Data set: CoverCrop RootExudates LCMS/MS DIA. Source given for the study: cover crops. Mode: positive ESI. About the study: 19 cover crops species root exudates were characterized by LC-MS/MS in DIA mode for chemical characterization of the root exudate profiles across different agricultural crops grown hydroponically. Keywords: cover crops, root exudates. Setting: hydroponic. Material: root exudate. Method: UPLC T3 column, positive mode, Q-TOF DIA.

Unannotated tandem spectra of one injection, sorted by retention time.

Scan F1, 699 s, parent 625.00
less abundant, 5-20% at m/z 479.2643, 399.2127, 429.3223, 540.5367, 369.3015, 276.1772, 133.0868, 95.0863, 545.4027, 621.3996.
abundant, >20% at m/z 476.2784, 201.0474, 279.0941, 443.3347, 100.0763, 457.3508, 290.1915, 98.9620, 545.2737, 413.3239, 124.0872, 487.3616, 477.2818, 501.3761, 566.6239, 399.3130, 301.0759, 564.6082.

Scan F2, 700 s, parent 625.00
less abundant, 5-20% at m/z 501.3779, 301.0777, 479.2652, 399.3103, 566.6233, 369.2988, 229.1424, 276.1776, 565.6140, 545.4041, 531.3881, 95.0852, 280.0981, 429.3206.
abundant, >20% at m/z 476.2780, 279.0943, 201.0466, 443.3337, 457.3517, 100.0760, 98.9622, 290.1910, 564.6083, 477.2813, 413.3239, 545.2751, 124.0870, 487.3599.

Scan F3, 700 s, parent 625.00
less abundant, 5-20% at m/z 124.0875, 566.6234, 487.3615, 301.0767, 501.3770, 399.3110, 369.2971, 565.6106, 479.2598, 229.1406, 531.3876, 280.0988, 100.9586, 525.3511, 429.3188, 427.2126.
abundant, >20% at m/z 476.2776, 279.0943, 201.0470, 443.3344, 100.0761, 290.1914, 564.6099, 477.2823, 457.3502, 98.9620, 413.3247, 545.2758.

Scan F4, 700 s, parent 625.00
less abundant, 5-20% at m/z 413.3245, 124.0875, 566.6230, 545.2748, 301.0775, 487.3616, 479.2642, 501.3766, 399.3092, 369.2988, 229.1419, 100.9581, 565.6130, 133.0860, 280.0979, 429.3197, 545.4016, 621.4078.
abundant, >20% at m/z 476.2778, 279.0942, 201.0468, 443.3343, 564.6098, 477.2812, 457.3513, 290.1924, 100.0759, 98.9621.

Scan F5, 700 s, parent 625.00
less abundant, 5-20% at m/z 413.3235, 566.6227, 124.0869, 487.3620, 565.6132, 501.3775, 301.0757, 399.3098, 545.2767, 479.2636, 531.3864, 369.2966, 276.1759, 100.9583, 621.4003, 229.1405, 429.3166, 458.3544.
abundant, >20% at m/z 476.2779, 201.0466, 279.0941, 564.6085, 443.3349, 100.0761, 477.2816, 457.3497, 290.1908, 98.9621.

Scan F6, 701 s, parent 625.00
less abundant, 5-20% at m/z 565.6140, 479.2648, 545.2756, 369.2977, 427.2101, 276.1767, 280.0983, 229.1409, 545.4028, 133.0867, 531.3873.
abundant, >20% at m/z 476.2771, 279.0942, 201.0467, 564.6082, 100.0760, 443.3340, 457.3506, 98.9618, 290.1921, 124.0868, 413.3242, 487.3609, 477.2809, 301.0759, 566.6233, 501.3777, 399.3086.

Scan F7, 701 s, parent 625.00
less abundant, 5-20% at m/z 427.2124, 479.2626, 545.2748, 229.1417, 276.1779, 473.3439, 545.4025, 531.3893, 369.2981, 429.3197.
abundant, >20% at m/z 476.2777, 201.0468, 279.0941, 564.6088, 100.0760, 443.3337, 457.3503, 98.9624, 413.3247, 124.0873, 487.3604, 301.0753, 290.1917, 477.2810, 566.6245, 399.3091, 501.3751, 565.6123.

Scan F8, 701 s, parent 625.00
less abundant, 5-20% at m/z 531.3864, 290.1904, 427.2104, 369.2976, 473.3473, 545.4017, 276.1779, 444.3405.
abundant, >20% at m/z 279.0940, 201.0469, 476.2773, 564.6094, 443.3339, 100.0760, 457.3501, 98.9616, 124.0873, 413.3236, 487.3610, 301.0767, 501.3785, 566.6240, 399.3086, 479.2651, 565.6125, 280.0984, 229.1430, 477.2820.

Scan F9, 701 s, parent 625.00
less abundant, 5-20% at m/z 565.6136, 531.3868, 566.6222, 280.0979, 290.1912, 479.2605, 229.1422, 276.1767, 133.0875, 545.4039, 598.3982, 369.2989, 429.3182.
abundant, >20% at m/z 279.0950, 201.0467, 100.0764, 564.6086, 443.3346, 457.3519, 476.2780, 98.9621, 124.0871, 487.3610, 413.3256, 301.0765, 501.3770, 399.3092, 427.2111.

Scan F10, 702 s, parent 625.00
less abundant, 5-20% at m/z 276.1770, 479.2636, 545.3997, 531.3854, 133.0865, 369.2986, 429.3188, 598.3979, 473.3455.
abundant, >20% at m/z 279.0939, 201.0471, 443.3344, 100.0759, 564.6104, 98.9621, 457.3489, 124.0874, 413.3240, 487.3603, 476.2793, 399.3098, 301.0757, 566.6262, 509.3469, 501.3773, 427.2094, 290.1922, 229.1413.

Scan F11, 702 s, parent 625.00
less abundant, 5-20% at m/z 476.2791, 479.2621, 531.3887, 100.9582, 621.3987, 565.6147, 229.1423, 473.3475, 429.3178, 545.4024, 425.2937, 598.3966.
abundant, >20% at m/z 279.0938, 201.0467, 100.0761, 443.3336, 457.3503, 98.9621, 564.6097, 413.3260, 124.0876, 509.3454, 487.3586, 501.3773, 399.3101, 566.6235, 301.0773, 427.2115.

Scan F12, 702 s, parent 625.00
less abundant, 5-20% at m/z 531.3856, 545.4012, 276.1768, 280.0994, 369.2995, 229.1422, 575.4129, 429.3208, 565.6136, 476.2764, 124.9656.
abundant, >20% at m/z 279.0942, 201.0467, 443.3343, 100.0760, 457.3510, 124.0876, 98.9622, 509.3454, 413.3242, 564.6100, 487.3613, 427.2125, 566.6231, 301.0765, 501.3795, 399.3070, 479.2643.

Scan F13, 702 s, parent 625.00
less abundant, 5-20% at m/z 479.2625, 229.1416, 276.1776, 133.0854, 387.2505, 95.0853, 280.0973, 531.3885, 473.3463, 575.4133, 576.3839, 369.2975.
abundant, >20% at m/z 279.0940, 201.0468, 100.0760, 443.3347, 124.0875, 98.9623, 457.3497, 509.3451, 566.6234, 413.3248, 301.0777, 487.3593, 564.6090, 427.2104, 399.3099, 501.3779.

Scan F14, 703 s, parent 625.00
less abundant, 5-20% at m/z 425.3004, 479.2636, 387.2502, 369.2994, 429.3196, 565.6143, 473.3502, 95.0855, 69.9949, 598.3981, 283.2636.
abundant, >20% at m/z 279.0940, 201.0469, 100.0757, 443.3358, 457.3516, 509.3457, 98.9618, 124.0882, 564.6103, 427.2112, 413.3250, 301.0763, 566.6247, 487.3607, 399.3116, 501.3768, 229.1427.

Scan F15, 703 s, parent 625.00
less abundant, 5-20% at m/z 531.3888, 387.2498, 479.2598, 425.2929, 598.3985, 283.2644, 369.2986, 133.0870, 608.5624, 429.3204, 278.1935.
abundant, >20% at m/z 279.0938, 201.0471, 100.0762, 457.3499, 443.3354, 98.9615, 413.3241, 427.2115, 487.3607, 509.3448, 124.0864, 564.6102, 566.6222, 301.0757, 501.3769, 399.3091, 229.1422.

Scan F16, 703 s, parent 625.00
less abundant, 5-20% at m/z 479.2635, 509.3434, 554.3715, 95.0864, 229.1414, 429.3245, 531.3906, 387.2463, 608.5626, 283.2642, 278.1916, 425.2944, 369.3006.
abundant, >20% at m/z 201.0463, 279.0940, 100.0763, 443.3344, 98.9621, 457.3498, 124.0871, 427.2116, 413.3226, 564.6086, 487.3600, 301.0769, 501.3771, 399.3071, 566.6234.

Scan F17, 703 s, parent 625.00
less abundant, 5-20% at m/z 501.3764, 479.2649, 566.6224, 229.1413, 280.0976, 554.3733, 598.3965, 100.9575, 531.3863, 589.3003, 369.2970, 429.3194, 283.2635, 278.1927, 133.0870.
abundant, >20% at m/z 279.0943, 201.0467, 100.0759, 443.3357, 457.3495, 427.2118, 98.9615, 124.0876, 413.3244, 487.3582, 301.0754, 564.6093, 399.3079.

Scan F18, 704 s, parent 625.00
less abundant, 5-20% at m/z 531.3866, 473.3457, 124.9664, 95.0863, 429.3179, 608.5659, 369.2969, 589.3010, 280.0982, 91.0548, 283.2646, 319.2244.
abundant, >20% at m/z 201.0473, 279.0938, 100.0764, 443.3343, 457.3493, 427.2101, 487.3595, 98.9607, 413.3242, 124.0859, 399.3087, 554.3710, 501.3777, 564.6090, 301.0737, 479.2633.

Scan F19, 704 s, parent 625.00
less abundant, 5-20% at m/z 501.3784, 479.2646, 564.6082, 531.3865, 589.3008, 429.3201, 576.3852, 229.1416, 473.3476, 95.0858, 283.2652, 621.3956, 566.6246, 369.3004, 280.0975.
abundant, >20% at m/z 279.0937, 201.0469, 100.0762, 457.3501, 98.9620, 413.3241, 443.3354, 124.0867, 427.2108, 487.3620, 301.0771, 554.3711, 399.3105.

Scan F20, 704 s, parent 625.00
less abundant, 5-20% at m/z 369.3014, 531.3871, 100.9567, 429.3217, 589.3002, 554.8713, 229.1431, 280.0991, 319.2272, 576.3854, 202.0531.
abundant, >20% at m/z 279.0944, 201.0469, 100.0763, 443.3357, 457.3490, 124.0878, 487.3609, 98.9617, 413.3239, 427.2111, 399.3089, 301.0771, 501.3774, 554.3716, 564.6091, 479.2609, 566.6229.

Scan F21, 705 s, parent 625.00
less abundant, 5-20% at m/z 576.3857, 589.3010, 531.3862, 229.1420, 554.8734, 369.2986, 545.4058, 429.3179, 100.9568, 283.2657, 576.8873.
abundant, >20% at m/z 201.0470, 279.0944, 100.0764, 443.3372, 457.3516, 487.3613, 427.2118, 124.0876, 98.9622, 413.3239, 554.3717, 566.6254, 399.3061, 301.0755, 564.6125, 501.3774, 479.2655.

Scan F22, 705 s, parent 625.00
less abundant, 5-20% at m/z 554.8732, 229.1426, 479.2675, 576.3881, 280.0977, 283.2657, 369.2980, 545.4034, 531.3890, 133.0884, 100.9584.
abundant, >20% at m/z 201.0470, 279.0940, 100.0761, 457.3504, 443.3340, 124.0880, 98.9619, 487.3619, 566.6238, 427.2101, 554.3701, 301.0759, 413.3246, 564.6089, 399.3088, 589.3003, 501.3779.

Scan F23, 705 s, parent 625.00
less abundant, 5-20% at m/z 479.2621, 406.3312, 576.3873, 567.6274, 429.3193, 124.9660, 280.0976.
abundant, >20% at m/z 279.0944, 201.0468, 100.0764, 443.3353, 98.9621, 457.3506, 554.3705, 487.3627, 124.0877, 427.2105, 413.3246, 566.6257, 301.0760, 589.3024, 399.3098, 564.6110, 284.2962, 501.3764, 531.3875, 554.8715, 229.1430.

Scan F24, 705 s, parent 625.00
less abundant, 5-20% at m/z 564.6093, 576.3840, 501.3758, 229.1409, 100.9589, 531.3885, 280.0974, 479.2620, 399.3045, 91.0558, 124.9663.
abundant, >20% at m/z 279.0948, 201.0472, 284.2958, 100.0769, 443.3356, 554.3713, 457.3499, 487.3615, 98.9617, 124.0873, 427.2117, 589.2998, 301.0765, 566.6246, 413.3244, 554.8726, 406.3315.

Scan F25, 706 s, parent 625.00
less abundant, 5-20% at m/z 406.3296, 531.3876, 501.3778, 576.3889, 479.2621, 285.2989, 229.1418, 564.6088, 133.0863, 369.2983, 360.3234.
abundant, >20% at m/z 284.2954, 279.0942, 201.0472, 100.0758, 124.0878, 554.3703, 443.3353, 98.9623, 487.3628, 427.2091, 457.3510, 589.3012, 413.3267, 301.0764, 554.8751, 566.6243, 399.3082.

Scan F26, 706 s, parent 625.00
less abundant, 5-20% at m/z 487.3635, 98.9617, 457.3494, 443.3344, 285.2984, 589.3026, 427.2103, 554.8726, 301.0756, 413.3244, 399.3095, 406.3278, 566.6254, 576.3832, 501.3747, 479.2652, 360.3264, 229.1413, 133.0866, 545.4066, 429.3218, 280.0984.
abundant, >20% at m/z 284.2958, 279.0948, 201.0473, 100.0763, 554.3719, 124.0880.

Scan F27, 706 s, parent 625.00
low abundance, <5% at m/z 278.1007, 395.2331, 479.2648, 229.1416, 280.0991, 473.3441.
less abundant, 5-20% at m/z 554.3710, 100.0763, 285.2998, 457.3498, 487.3618, 589.3016, 443.3351, 427.2111, 124.0872, 98.9617, 554.8719, 413.3236, 406.3305, 301.0765, 399.3102, 360.3242, 501.3768, 564.6097, 576.3818.
abundant, >20% at m/z 284.2957, 279.0949, 201.0468.

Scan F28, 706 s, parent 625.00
low abundance, <5% at m/z 229.1425, 360.3263, 280.0981, 576.3847, 479.2636, 564.6087, 98.9849, 133.0873.
less abundant, 5-20% at m/z 201.0466, 285.2996, 554.3711, 100.0760, 589.3014, 457.3496, 554.8768, 98.9621, 443.3358, 487.3608, 427.2109, 124.0872, 413.3235, 301.0766, 501.3777, 399.3099, 406.3303, 395.2325.
abundant, >20% at m/z 284.2956, 279.0945.

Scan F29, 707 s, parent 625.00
low abundance, <5% at m/z 301.0753, 406.3310, 399.3076, 564.6107, 501.3774, 576.3875, 98.9846, 280.0983, 531.3903, 229.1426, 479.2651, 429.3204.
less abundant, 5-20% at m/z 285.2990, 201.0473, 554.3710, 100.0764, 443.3365, 487.3610, 589.3010, 124.0877, 554.8731, 457.3521, 98.9621, 413.3245, 427.2107, 395.2340.
abundant, >20% at m/z 284.2958, 279.0947.

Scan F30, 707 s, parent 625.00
low abundance, <5% at m/z 399.3088, 406.3301, 564.6104, 229.1422, 98.9852, 280.0968, 479.2639, 576.3839, 360.3250, 369.2999.
less abundant, 5-20% at m/z 201.0473, 285.2984, 554.3713, 100.0759, 589.3007, 487.3627, 554.8720, 443.3354, 457.3504, 427.2118, 98.9615, 124.0870, 413.3241, 395.2301, 301.0775, 501.3783.
abundant, >20% at m/z 284.2957, 279.0942.

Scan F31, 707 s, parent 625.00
low abundance, <5% at m/z 590.3035.
less abundant, 5-20% at m/z 589.3013, 100.0762, 285.2981, 554.8735, 487.3617, 124.0878, 443.3352, 98.9621, 395.2319, 457.3497, 427.2115, 406.3296, 566.6243, 301.0766, 413.3228, 399.3097, 360.3236, 501.3772, 229.1430, 98.9838, 555.3722, 564.6088, 283.2635.
abundant, >20% at m/z 284.2957, 279.0946, 554.3710, 201.0469.

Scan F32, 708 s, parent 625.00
less abundant, 5-20% at m/z 124.0881, 285.2995, 395.2319, 457.3498, 566.6235, 98.9618, 427.2124, 406.3302, 301.0765, 413.3247, 399.3110, 98.9843, 501.3759, 229.1421, 283.2643, 576.3849, 360.3239, 555.3731, 133.0872.
abundant, >20% at m/z 284.2955, 554.3717, 201.0471, 279.0942, 589.3018, 554.8738, 100.0763, 487.3619, 443.3358.

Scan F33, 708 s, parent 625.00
less abundant, 5-20% at m/z 555.3740, 360.3245, 283.2633, 590.3051, 229.1432, 133.0854, 285.2980.
abundant, >20% at m/z 284.2953, 554.3708, 279.0946, 201.0467, 589.3008, 554.8727, 100.0764, 487.3617, 395.2315, 457.3507, 98.9618, 124.0870, 443.3345, 566.6241, 98.9843, 427.2126, 406.3292, 413.3251, 301.0765, 501.3778, 399.3099.

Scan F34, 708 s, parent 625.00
less abundant, 5-20% at m/z 229.1424, 501.3766, 280.0974, 360.3253, 576.3862.
abundant, >20% at m/z 201.0466, 279.0942, 554.3701, 554.8729, 589.2994, 284.2947, 100.0759, 487.3620, 395.2319, 457.3508, 443.3349, 124.0874, 98.9620, 301.0762, 566.6246, 413.3241, 555.3756, 406.3314, 427.2099, 98.9842, 573.4722, 399.3086, 283.2650.

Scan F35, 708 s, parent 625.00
less abundant, 5-20% at m/z 555.3741, 283.2644, 280.0968, 133.0875, 531.3862, 406.3306.
abundant, >20% at m/z 279.0939, 554.3708, 201.0464, 589.3000, 554.8745, 487.3603, 100.0760, 395.2308, 573.4718, 457.3505, 443.3344, 124.0875, 98.9619, 284.2939, 301.0755, 413.3245, 98.9843, 427.2121, 228.2319, 399.3072, 501.3765, 566.6229.

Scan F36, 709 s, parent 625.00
less abundant, 5-20% at m/z 555.3750, 283.2635, 574.4750, 564.6105, 590.3063, 501.3785, 284.2957, 479.2647.
abundant, >20% at m/z 201.0468, 279.0947, 554.3708, 589.3002, 554.8715, 573.4716, 100.0764, 395.2321, 487.3613, 228.2331, 443.3346, 457.3511, 124.0871, 98.9622, 98.9847, 301.0759, 399.3097, 310.3112, 413.3241, 427.2114.

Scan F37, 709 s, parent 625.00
less abundant, 5-20% at m/z 283.2653, 555.3719, 501.3785, 280.0977, 523.3627, 276.1761, 427.2112.
abundant, >20% at m/z 279.0940, 201.0469, 554.3719, 573.4717, 589.3017, 228.2335, 554.8734, 100.0764, 487.3615, 395.2321, 124.0879, 443.3350, 457.3496, 310.3109, 413.3249, 98.9850, 301.0760, 574.4753, 98.9615, 399.3086, 564.6083.

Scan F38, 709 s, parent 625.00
less abundant, 5-20% at m/z 290.1908, 399.3101, 283.2650, 564.6086, 501.3766, 280.0979, 427.2118, 411.3100.
abundant, >20% at m/z 554.3710, 279.0937, 573.4733, 201.0466, 228.2325, 589.3005, 554.8721, 100.0760, 395.2317, 487.3611, 310.3112, 457.3512, 124.0869, 443.3338, 413.3228, 574.4758, 98.9841, 301.0762, 555.3748, 98.9614.

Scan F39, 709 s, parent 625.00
less abundant, 5-20% at m/z 564.6086, 301.0751, 574.4772, 411.3097, 455.3354, 276.1761, 501.3782, 587.4136.
abundant, >20% at m/z 554.3715, 228.2328, 279.0942, 201.0467, 573.4717, 589.3004, 554.8731, 310.3112, 395.2317, 100.0761, 487.3607, 457.3491, 443.3355, 124.0876, 98.9619, 98.9847, 413.3244, 555.3730, 283.2646, 290.1909.

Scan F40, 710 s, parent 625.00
less abundant, 5-20% at m/z 411.3087, 555.3733, 499.3604, 399.3082, 587.4143, 501.3755, 280.0986.
abundant, >20% at m/z 554.3715, 279.0941, 201.0468, 228.2331, 589.3007, 554.8729, 573.4720, 395.2314, 100.0757, 310.3113, 487.3610, 443.3358, 124.0868, 290.1904, 98.9844, 457.3501, 98.9616, 301.0756, 413.3232, 283.2624, 455.3363.

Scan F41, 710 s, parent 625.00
less abundant, 5-20% at m/z 413.3258, 399.3098, 543.3877, 587.4142, 501.3755.
abundant, >20% at m/z 554.3709, 279.0941, 201.0467, 554.8733, 589.2997, 228.2324, 487.3596, 395.2307, 100.0755, 310.3115, 455.3363, 290.1905, 124.0869, 573.4738, 443.3354, 499.3605, 98.9621, 555.3699, 457.3501, 301.0766, 283.2633, 411.3091, 98.9846.

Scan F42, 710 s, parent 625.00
less abundant, 5-20% at m/z 501.3771, 301.0772, 399.3077, 310.3117, 573.4718, 587.4133, 411.3086.
abundant, >20% at m/z 554.3705, 279.0948, 201.0469, 554.8739, 589.2996, 100.0760, 228.2329, 290.1908, 395.2310, 487.3606, 455.3349, 457.3499, 499.3614, 124.0867, 443.3341, 283.2649, 98.9619, 98.9845, 413.3251, 555.3729, 543.3872.

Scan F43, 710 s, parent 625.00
less abundant, 5-20% at m/z 399.3080, 566.6247, 429.3206, 531.3885, 587.4134, 310.3115.
abundant, >20% at m/z 554.3710, 279.0945, 201.0466, 589.3005, 554.8726, 487.3614, 100.0760, 395.2316, 499.3605, 290.1906, 455.3348, 443.3348, 98.9621, 457.3499, 124.0871, 555.3710, 98.9854, 283.2645, 543.3873, 301.0762, 228.2327, 413.3220.

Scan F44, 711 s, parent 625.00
less abundant, 5-20% at m/z 543.3876, 283.2632, 301.0755, 399.3088, 501.3758, 559.1313, 229.1419, 429.3185, 531.3865.
abundant, >20% at m/z 554.3702, 279.0935, 201.0470, 589.3002, 554.8721, 290.1906, 100.0761, 487.3605, 395.2311, 457.3490, 499.3610, 124.0875, 443.3340, 555.3713, 566.6231, 98.9842, 455.3355, 413.3245, 98.9622.

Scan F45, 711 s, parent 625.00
less abundant, 5-20% at m/z 413.3243, 455.3348, 399.3070, 501.3767, 283.2644, 229.1421, 531.3854, 543.3884, 590.3046.
abundant, >20% at m/z 554.3702, 279.0941, 201.0466, 589.2998, 554.8715, 290.1919, 100.0762, 487.3605, 395.2307, 124.0874, 443.3352, 457.3507, 499.3616, 559.1321, 555.3737, 566.6241, 98.9844, 98.9611, 301.0773.

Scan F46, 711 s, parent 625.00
less abundant, 5-20% at m/z 98.9850, 566.6251, 413.3239, 399.3094, 499.3617, 301.0754, 501.3787, 517.3372, 561.1300, 564.6097, 280.0998, 429.3192.
abundant, >20% at m/z 554.3703, 279.0938, 201.0465, 554.8734, 589.3003, 559.1313, 290.1902, 487.3611, 100.0767, 443.3354, 395.2309, 457.3499, 124.0873, 98.9613, 560.1339, 555.3712.

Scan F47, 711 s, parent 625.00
less abundant, 5-20% at m/z 566.6259, 413.3244, 301.0763, 564.6076, 399.3084, 98.9839, 523.3604, 501.3738, 590.3070, 280.0968, 531.3881.
abundant, >20% at m/z 559.1321, 554.3712, 201.0467, 279.0941, 554.8737, 560.1326, 589.2986, 100.0761, 290.1919, 561.1310, 487.3597, 457.3501, 395.2307, 443.3341, 124.0869, 98.9619, 555.3710.

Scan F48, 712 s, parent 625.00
less abundant, 5-20% at m/z 100.0756, 487.3605, 290.1914, 395.2306, 443.3344, 457.3474, 124.0872, 301.0746, 399.3091, 564.6109, 98.9617, 413.3247, 555.3728, 98.9844, 562.1302, 280.0989, 281.0515, 266.9995, 523.3605, 229.1420.
abundant, >20% at m/z 559.1318, 560.1325, 279.0938, 554.3702, 201.0470, 561.1307, 554.8716, 589.2990.

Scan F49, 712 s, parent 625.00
low abundance, <5% at m/z 523.3632, 399.3087, 471.3650, 207.0331.
less abundant, 5-20% at m/z 201.0464, 554.8735, 589.3002, 562.1307, 100.0756, 487.3593, 124.0875, 443.3331, 290.1906, 281.0519, 457.3509, 355.0708, 266.9991, 395.2308, 98.9626, 413.3260, 555.3728, 301.0753, 564.6080.
abundant, >20% at m/z 559.1317, 560.1328, 561.1302, 554.3715, 279.0941.

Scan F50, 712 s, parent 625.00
low abundance, <5% at m/z 124.0871, 207.0332, 98.9617, 457.3494, 290.1913, 563.1272, 413.3230, 555.3754, 564.6091, 471.3647, 98.9847, 301.0763.
less abundant, 5-20% at m/z 554.3708, 279.0940, 201.0472, 562.1290, 554.8718, 589.3000, 355.0708, 281.0514, 266.9994, 100.0764, 487.3607, 443.3345, 395.2304.
abundant, >20% at m/z 559.1314, 560.1318, 561.1299.

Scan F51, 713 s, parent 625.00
low abundance, <5% at m/z 100.0761, 487.3619, 207.0329, 457.3508, 563.1294, 395.2300, 283.2639, 98.9620, 443.3347, 124.0874, 371.1016, 575.1056, 290.1903, 223.0643, 413.3251, 356.0706.
less abundant, 5-20% at m/z 562.1310, 554.3710, 281.0514, 279.0941, 201.0470, 355.0702, 266.9995, 554.8725, 589.3002.
abundant, >20% at m/z 559.1317, 560.1324, 561.1298.
